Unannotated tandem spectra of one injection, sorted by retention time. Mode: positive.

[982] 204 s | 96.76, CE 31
mz | 79.16 | 78.05 | 70.37 | 69.04 | 67.21 | 55.15
intensity | 88 | 9 | 8 | 100 | 17 | 48

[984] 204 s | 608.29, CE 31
mz | 591.16 | 397.28 | 309.10
intensity | 100 | 3 | 2

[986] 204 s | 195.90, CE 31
mz | 181.55 | 178.99 | 178.08 | 177.05 | 163.92 | 154.18 | 151.06 | 138.26 | 133.14 | 89.15
intensity | 2 | 3 | 8 | 5 | 100 | 4 | 3 | 2 | 2 | 2

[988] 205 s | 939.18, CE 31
mz | 924.32 | 892.88 | 888.13 | 886.97 | 863.29 | 815.37 | 814.33 | 807.14 | 798.45 | 797.31 | 796.41 | 780.42 | 779.41 | 727.32 | 710.16 | 542.36 | 525.25 | 443.15
intensity | 15 | 15 | 5 | 83 | 100 | 10 | 24 | 25 | 7 | 34 | 11 | 11 | 9 | 18 | 13 | 10 | 5 | 4

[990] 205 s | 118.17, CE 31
mz | 100.11 | 72.09
intensity | 5 | 100

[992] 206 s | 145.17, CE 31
mz | 127.03 | 103.10 | 99.04 | 86.17 | 85.12
intensity | 50 | 4 | 3 | 6 | 100

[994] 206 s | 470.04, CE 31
mz | 460.05 | 453.22 | 452.16 | 451.41 | 442.32 | 424.21 | 423.12 | 397.16 | 396.16
intensity | 3 | 5 | 20 | 8 | 2 | 4 | 18 | 20 | 100

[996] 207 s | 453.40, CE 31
mz | 436.35 | 435.36 | 336.32 | 226.21 | 210.22 | 209.20
intensity | 31 | 100 | 7 | 6 | 3 | 12

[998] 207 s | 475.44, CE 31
mz | 475.36 | 473.45 | 458.44 | 457.37 | 431.48 | 365.35
intensity | 100 | 2 | 17 | 60 | 5 | 3

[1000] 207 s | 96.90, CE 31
mz | 97.04 | 82.25 | 81.12 | 79.08 | 69.16 | 68.41 | 67.27 | 55.22
intensity | 24 | 3 | 6 | 95 | 100 | 19 | 10 | 46

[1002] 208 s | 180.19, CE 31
mz | 164.18 | 163.10 | 162.07 | 161.03 | 152.09 | 151.04 | 145.15 | 138.11 | 135.18 | 134.15 | 133.15 | 132.12 | 121.22
intensity | 3 | 100 | 17 | 9 | 9 | 6 | 3 | 14 | 20 | 96 | 66 | 5 | 2

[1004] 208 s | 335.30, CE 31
mz | 326.62 | 318.82 | 318.16
intensity | 100 | 2 | 50

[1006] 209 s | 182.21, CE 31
mz | 162.03 | 136.12 | 135.11 | 134.14 | 133.16
intensity | 3 | 11 | 52 | 100 | 43

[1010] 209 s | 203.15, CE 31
mz | 186.18 | 185.03 | 184.01 | 175.29 | 174.28 | 171.10 | 170.39 | 167.27 | 160.14 | 159.04 | 157.20 | 156.12 | 152.35 | 144.21 | 143.00 | 141.94
intensity | 9 | 37 | 12 | 8 | 3 | 3 | 2 | 4 | 9 | 100 | 8 | 43 | 3 | 6 | 4 | 2

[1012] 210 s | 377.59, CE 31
mz | 377.19 | 369.49 | 361.46 | 360.29 | 359.29 | 358.20 | 348.79 | 347.31 | 334.13 | 333.28 | 331.30 | 330.41 | 314.48 | 313.21 | 269.31 | 244.27 | 243.07 | 135.40
intensity | 22 | 22 | 23 | 73 | 100 | 49 | 36 | 24 | 58 | 58 | 30 | 41 | 31 | 27 | 39 | 26 | 28 | 26

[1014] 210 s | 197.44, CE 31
mz | 181.12 | 180.15 | 179.19 | 178.33 | 170.16 | 169.13 | 168.19 | 166.21 | 165.11 | 164.04 | 163.02 | 154.07 | 152.25 | 151.22 | 150.33 | 137.15 | 135.25 | 124.10
intensity | 27 | 30 | 21 | 3 | 6 | 10 | 16 | 14 | 8 | 6 | 6 | 6 | 6 | 5 | 4 | 3 | 3 | 100

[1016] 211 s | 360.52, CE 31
mz | 346.17 | 343.23 | 342.29 | 341.28 | 340.12 | 331.06 | 317.20 | 316.28 | 314.29 | 313.18 | 312.21 | 311.18 | 303.33 | 301.25 | 299.42 | 276.25 | 275.24 | 218.18
intensity | 22 | 33 | 92 | 89 | 21 | 33 | 30 | 26 | 22 | 100 | 93 | 40 | 68 | 43 | 18 | 55 | 19 | 27

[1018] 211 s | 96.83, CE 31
mz | 97.08 | 79.27 | 78.17 | 69.15 | 55.04
intensity | 19 | 100 | 10 | 54 | 46

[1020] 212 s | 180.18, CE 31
mz | 161.98 | 161.00 | 135.11 | 134.13 | 133.15 | 132.11
intensity | 4 | 3 | 18 | 100 | 73 | 8

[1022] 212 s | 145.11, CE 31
mz | 127.07 | 103.20 | 99.17 | 86.12 | 85.12
intensity | 51 | 5 | 3 | 7 | 100

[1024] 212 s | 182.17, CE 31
mz | 162.02 | 136.13 | 135.14 | 134.15 | 133.16
intensity | 3 | 5 | 41 | 100 | 48

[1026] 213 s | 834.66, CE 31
mz | 768.75 | 768.11 | 752.45 | 730.91 | 724.81 | 719.36 | 586.05
intensity | 14 | 5 | 4 | 100 | 3 | 2 | 2

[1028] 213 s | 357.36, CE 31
mz | 348.64 | 340.22
intensity | 100 | 83

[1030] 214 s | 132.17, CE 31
mz | 86.14
intensity | 100

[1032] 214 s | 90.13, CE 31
mz | 73.17 | 72.08 | 62.13 | 61.38
intensity | 5 | 100 | 14 | 8

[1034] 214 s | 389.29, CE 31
mz | 372.23 | 371.24 | 370.25 | 344.22 | 343.22 | 342.52 | 326.23 | 325.25 | 324.35 | 314.31 | 313.21 | 312.37
intensity | 26 | 79 | 11 | 5 | 15 | 6 | 16 | 49 | 5 | 24 | 100 | 12

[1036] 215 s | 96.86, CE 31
mz | 81.22 | 78.96 | 71.37 | 69.23 | 67.09 | 55.19
intensity | 9 | 56 | 12 | 100 | 5 | 31

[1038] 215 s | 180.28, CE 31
mz | 163.06 | 162.00 | 161.02 | 135.19 | 134.15 | 133.17 | 132.27
intensity | 5 | 4 | 3 | 17 | 100 | 68 | 6

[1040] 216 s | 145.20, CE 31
mz | 127.06 | 103.12 | 99.20 | 86.19 | 85.14
intensity | 55 | 5 | 4 | 6 | 100

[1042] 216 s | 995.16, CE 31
mz | 982.95 | 981.33 | 980.64 | 978.32 | 970.91 | 962.66 | 951.13 | 949.43 | 948.36 | 928.06 | 927.14 | 906.07
intensity | 3 | 81 | 6 | 3 | 18 | 3 | 100 | 2 | 5 | 3 | 19 | 3

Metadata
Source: Rattus norvegicus
MS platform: Thermo Q Exactive Orbitrap
Run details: method: positive mode, reversed phase C18-PFP; material: brain tissue; chromatography: Reversed phase; ACE Excel 2 C18-PFP (100 x 2.1mm, 2um)
Title: Cocaine administration and withdrawal
Accession: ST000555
